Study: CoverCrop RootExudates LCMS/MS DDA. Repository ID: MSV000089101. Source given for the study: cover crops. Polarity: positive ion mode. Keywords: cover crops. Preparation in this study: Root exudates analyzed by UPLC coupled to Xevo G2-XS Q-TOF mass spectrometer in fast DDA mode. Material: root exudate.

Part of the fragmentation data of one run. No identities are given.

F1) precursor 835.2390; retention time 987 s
> 33 %: 356.070,357.070,355.070,835.236,358.070,281.051
8–33 %: 505.107,283.045,221.082,221.091,222.088,282.058,430.087,356.090,282.046,504.107,295.101,284.047

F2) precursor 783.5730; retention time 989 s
> 33 %: 698.180,444.833,581.110,742.973,579.983,453.224,733.300,381.087,559.120,709.157,318.888,592.512,724.507

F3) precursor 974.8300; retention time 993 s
> 33 %: 702.870,566.896,430.923
8–33 %: 498.924,634.872,770.845,226.959,635.836,498.901,567.908,911.097,770.786,514.901,446.896,814.008,838.839,362.940,582.867

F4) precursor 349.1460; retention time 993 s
> 33 %: 268.062
8–33 %: 211.004
≤ 8 %: 227.037,220.884,210.009,210.021

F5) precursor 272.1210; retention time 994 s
> 33 %: 230.141,231.122
8–33 %: 148.088,213.114,172.934,84.964,137.966,149.099,231.146,128.944,189.111,188.921,191.093,148.095,125.086,150.915
≤ 8 %: 204.090,148.082

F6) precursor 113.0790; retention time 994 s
> 33 %: 84.082,63.935
8–33 %: 80.935,83.066,84.070,70.061,72.080,82.066,62.929,89.928,98.063,102.952

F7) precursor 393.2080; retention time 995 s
> 33 %: 393.211
8–33 %: 294.849,310.868,282.870,334.841,290.312,334.859,312.845,311.844,335.827,290.825
≤ 8 %: 310.881,293.823,238.825,245.829,350.880,270.277,352.859

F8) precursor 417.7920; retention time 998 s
> 33 %: 334.844,335.846
8–33 %: 294.831,336.853,335.861,293.830,334.878,293.816
≤ 8 %: 336.837,278.852,344.305,291.838,381.135,309.795,166.086
